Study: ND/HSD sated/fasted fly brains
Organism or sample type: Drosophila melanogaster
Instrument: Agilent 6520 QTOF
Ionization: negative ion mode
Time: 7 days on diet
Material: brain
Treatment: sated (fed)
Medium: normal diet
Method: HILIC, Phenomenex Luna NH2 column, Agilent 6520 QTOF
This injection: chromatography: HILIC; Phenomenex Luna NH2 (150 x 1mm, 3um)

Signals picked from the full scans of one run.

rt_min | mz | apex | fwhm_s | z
1.73 | 186.113 | 5.5e3 | 9 | 1
1.73 | 671.267 | 5.3e3 | 10 | 1
1.73 | 413.292 | 4.2e3 | 7 | 1
1.73 | 415.305 | 2.9e3 | 8 | -
1.73 | 254.247 | 2.8e3 | 8 | -
1.75 | 59.015 | 2.4e4 | 41 | -
1.75 | 323.233 | 4.6e3 | 40 | -
1.75 | 387.273 | 4.2e3 | 7 | -
1.75 | 332.233 | 3.1e3 | 6 | 1
1.75 | 330.221 | 2.5e3 | 5 | -
1.77 | 816.573 | 4.0e4 | 10 | 1
1.77 | 842.584 | 3.4e4 | 10 | 1
1.77 | 844.594 | 2.9e4 | 11 | -
1.77 | 1040.040 | 2.4e4 | 4 | 1
1.77 | 840.573 | 1.9e4 | 10 | 1
1.77 | 356.281 | 1.5e4 | 7 | 1
1.77 | 846.600 | 1.2e4 | 30 | 1
1.77 | 354.265 | 1.2e4 | 6 | 1
1.77 | 341.247 | 4.4e3 | 5 | 1
1.77 | 377.222 | 3.6e3 | 6 | -
1.78 | 790.555 | 1.5e4 | 10 | 1
1.78 | 814.559 | 1.2e4 | 10 | 1
1.78 | 838.558 | 3.1e3 | 11 | 1
1.80 | 821.579 | 5.7e3 | 31 | -
1.80 | 794.554 | 3.9e3 | 28 | 1
1.80 | 764.532 | 2.4e3 | 22 | -
1.82 | 788.544 | 4.1e3 | 33 | 1
1.82 | 697.478 | 2.3e3 | 37 | -
1.83 | 580.341 | 3.5e3 | 29 | 1
1.85 | 820.577 | 1.4e4 | 30 | -
1.85 | 736.488 | 3.2e3 | 10 | 1
1.85 | 232.922 | 2.5e3 | 23 | -
1.87 | 695.312 | 3.6e4 | 24 | 1
1.87 | 742.538 | 3.3e4 | 11 | 1
1.87 | 740.522 | 3.0e4 | 7 | 1
1.87 | 726.543 | 2.5e4 | 8 | 1
1.87 | 728.558 | 2.3e4 | 16 | 1
1.87 | 714.507 | 2.3e4 | 7 | 1
1.87 | 738.507 | 1.6e4 | 7 | 1
1.87 | 716.523 | 1.6e4 | 8 | 1
1.87 | 712.492 | 9.1e3 | 7 | 1
1.87 | 687.544 | 7.4e3 | 18 | -
1.87 | 659.511 | 5.8e3 | 11 | 1
1.87 | 688.532 | 4.9e3 | 7 | 1
1.87 | 736.493 | 3.9e3 | 8 | 1
1.87 | 822.581 | 2.8e3 | 32 | 1
1.90 | 626.561 | 2.6e3 | 7 | -
1.92 | 624.562 | 7.7e3 | 27 | -
1.92 | 626.556 | 2.8e3 | 30 | -
1.93 | 623.572 | 5.3e3 | 26 | -
1.98 | 651.603 | 4.6e3 | 22 | 1
2.00 | 688.542 | 3.3e3 | 10 | -
2.02 | 340.235 | 3.7e3 | 12 | -
2.03 | 627.558 | 8.5e3 | 29 | -
2.05 | 629.556 | 4.0e3 | 29 | -
2.05 | 535.519 | 3.8e3 | 25 | -
2.07 | 603.520 | 3.1e3 | 30 | -
2.08 | 564.540 | 1.4e4 | 23 | 1
2.08 | 563.551 | 8.6e3 | 24 | -
2.10 | 366.337 | 1.6e4 | 27 | 1
2.10 | 599.527 | 1.1e4 | 29 | -
2.10 | 205.159 | 7.8e3 | 36 | -
2.10 | 591.582 | 6.0e3 | 23 | 1
2.10 | 571.494 | 4.8e3 | 30 | -
2.10 | 628.556 | 4.6e3 | 30 | -
2.12 | 600.516 | 1.7e4 | 30 | 1
2.12 | 536.508 | 6.5e3 | 23 | 1
2.13 | 341.248 | 3.9e3 | 15 | 1
2.13 | 297.262 | 3.4e3 | 33 | -
2.15 | 356.326 | 7.1e3 | 28 | -
2.17 | 227.201 | 2.9e3 | 30 | -
2.17 | 295.245 | 2.3e3 | 8 | -
2.18 | 336.327 | 9.3e4 | 25 | 1
2.18 | 282.277 | 2.8e4 | 27 | 1
2.18 | 602.518 | 8.0e3 | 31 | -
2.18 | 276.233 | 4.2e3 | 25 | -
2.18 | 340.263 | 4.0e3 | 8 | -
2.18 | 253.217 | 3.6e3 | 26 | -
2.18 | 301.273 | 3.4e3 | 27 | -
2.20 | 280.265 | 5.2e5 | 25 | 1
2.20 | 296.259 | 1.5e4 | 32 | -
2.20 | 292.227 | 1.1e4 | 27 | 1
2.20 | 308.295 | 6.3e3 | 25 | 1
2.20 | 402.313 | 6.2e3 | 22 | 1
2.20 | 377.220 | 3.1e3 | 28 | -
2.22 | 278.248 | 6.3e4 | 26 | 1
2.22 | 339.232 | 1.3e4 | 35 | -
2.22 | 294.243 | 1.1e4 | 33 | 1
2.22 | 150.933 | 6.6e3 | 31 | -
2.22 | 340.281 | 3.8e3 | 11 | -
2.23 | 372.288 | 3.2e3 | 20 | -
2.23 | 310.239 | 2.9e3 | 36 | -
2.25 | 300.270 | 1.5e4 | 26 | -
2.25 | 254.248 | 8.5e3 | 27 | -
2.25 | 341.250 | 3.0e3 | 8 | -
2.27 | 152.930 | 5.2e3 | 35 | -
2.27 | 423.326 | 3.6e3 | 33 | -
2.27 | 298.259 | 2.5e3 | 31 | 1
2.33 | 123.011 | 2.3e3 | 25 | -
2.38 | 340.236 | 4.0e3 | 20 | -
2.40 | 372.282 | 2.3e3 | 9 | -
2.42 | 332.232 | 2.3e3 | 33 | -
2.43 | 186.973 | 2.8e3 | 32 | -
2.43 | 314.269 | 2.4e3 | 37 | -
2.47 | 312.254 | 3.7e3 | 37 | -
2.47 | 178.087 | 3.1e3 | 16 | -
2.48 | 983.994 | 2.6e3 | 16 | -
2.55 | 966.997 | 4.3e4 | 15 | 1
2.55 | 966.000 | 3.5e4 | 17 | -
2.55 | 955.972 | 3.1e4 | 18 | 1
2.55 | 996.012 | 1.6e4 | 22 | 1
2.55 | 1033.987 | 3.8e3 | 28 | 1
2.57 | 119.036 | 1.8e4 | 37 | -
2.57 | 999.921 | 1.6e4 | 24 | 1
2.57 | 982.992 | 1.4e4 | 16 | -
2.57 | 705.991 | 4.2e3 | 74 | 1
2.57 | 369.242 | 3.9e3 | 7 | -
2.57 | 1015.983 | 3.4e3 | 18 | 1
2.60 | 151.040 | 2.4e4 | 10 | 1
2.60 | 235.180 | 4.9e3 | 12 | -
2.62 | 233.154 | 3.0e4 | 5 | 1
2.62 | 794.549 | 3.7e3 | 7 | 1
2.63 | 816.572 | 2.7e4 | 5 | 1
2.63 | 842.585 | 1.7e4 | 6 | 1
2.63 | 844.594 | 1.4e4 | 6 | 1
2.63 | 790.556 | 1.1e4 | 5 | 1
2.63 | 840.574 | 1.0e4 | 5 | 1
2.63 | 814.560 | 7.3e3 | 7 | 1
2.63 | 788.543 | 4.3e3 | 8 | 1
2.63 | 303.203 | 2.3e3 | 8 | -
2.65 | 264.160 | 1.7e4 | 13 | -
2.65 | 401.302 | 3.5e3 | 5 | -
2.65 | 341.279 | 2.4e3 | 4 | -
2.68 | 580.350 | 2.3e4 | 6 | 1
2.68 | 578.344 | 2.2e4 | 6 | 1
2.68 | 176.071 | 1.1e4 | 9 | 1
2.68 | 556.324 | 9.8e3 | 6 | 1
2.68 | 433.235 | 4.6e3 | 5 | 1
2.68 | 435.251 | 3.6e3 | 5 | 1
2.68 | 576.328 | 2.6e3 | 6 | 1
2.68 | 409.234 | 2.3e3 | 7 | -
2.70 | 552.330 | 2.2e4 | 6 | 1
2.70 | 407.220 | 3.4e3 | 6 | 1
2.70 | 528.290 | 2.7e3 | 8 | 1
2.70 | 588.297 | 2.4e3 | 6 | 1
2.70 | 526.316 | 2.3e3 | 7 | 1
2.73 | 564.343 | 5.6e3 | 7 | 1
2.73 | 192.066 | 4.1e3 | 10 | -
2.73 | 248.972 | 3.0e3 | 10 | -
2.85 | 728.561 | 6.9e5 | 6 | 1
2.85 | 756.590 | 2.7e4 | 7 | 1
2.85 | 1040.041 | 2.2e4 | 4 | 1
2.85 | 754.575 | 2.0e4 | 7 | 1
2.85 | 770.569 | 7.8e3 | 7 | 1
2.86 | 742.540 | 8.0e5 | 7 | 1
2.86 | 726.545 | 4.8e5 | 6 | 1
2.86 | 702.543 | 4.1e4 | 7 | 1
2.86 | 724.526 | 5.1e3 | 7 | 1
2.86 | 768.555 | 4.2e3 | 7 | 1
2.86 | 277.217 | 3.2e3 | 8 | -
2.86 | 725.526 | 2.6e3 | 7 | -
2.88 | 740.525 | 5.7e5 | 6 | 1
2.88 | 716.524 | 3.2e5 | 7 | 1
2.88 | 738.509 | 2.8e5 | 7 | 1
2.88 | 736.493 | 4.6e4 | 7 | 1
2.88 | 700.527 | 1.4e4 | 7 | 1
2.88 | 720.507 | 9.5e3 | 7 | 1
2.88 | 698.512 | 9.0e3 | 7 | 1
2.88 | 279.232 | 7.7e3 | 7 | -
2.88 | 281.251 | 3.7e3 | 6 | -
2.90 | 714.509 | 3.8e5 | 6 | 1
2.90 | 712.493 | 1.4e5 | 6 | 1
2.90 | 688.493 | 3.6e4 | 7 | 1
2.90 | 734.478 | 6.8e3 | 6 | 1
2.90 | 710.477 | 6.7e3 | 7 | 1
2.91 | 686.476 | 1.9e4 | 6 | -
2.91 | 687.488 | 7.9e3 | 5 | -
2.93 | 660.461 | 5.4e3 | 7 | 1
2.98 | 580.338 | 4.3e3 | 7 | 1
3.05 | 281.265 | 2.7e3 | 19 | -
3.10 | 687.543 | 7.6e4 | 12 | 1
3.11 | 583.366 | 3.5e3 | 10 | 1
3.13 | 685.527 | 7.7e3 | 14 | 1
3.16 | 659.512 | 6.0e4 | 13 | 1
3.18 | 207.069 | 9.1e3 | 437 | -
3.18 | 555.334 | 4.5e3 | 10 | 1
3.20 | 657.496 | 1.4e4 | 14 | 1
3.23 | 631.480 | 2.6e4 | 11 | 1
3.26 | 629.466 | 3.7e3 | 11 | 1
3.35 | 327.265 | 7.7e3 | 14 | 1
3.36 | 279.038 | 2.5e3 | 27 | -
3.41 | 1040.042 | 3.1e4 | 4 | 1
3.41 | 715.530 | 2.9e3 | 8 | -
3.43 | 717.527 | 2.8e3 | 46 | -
3.45 | 786.563 | 4.4e3 | 13 | 1
3.46 | 466.329 | 2.0e4 | 12 | 1
3.46 | 800.544 | 4.9e3 | 13 | 1
3.46 | 784.548 | 3.0e3 | 15 | 1
3.48 | 480.308 | 3.7e4 | 12 | 1
3.50 | 798.527 | 3.6e3 | 14 | 1
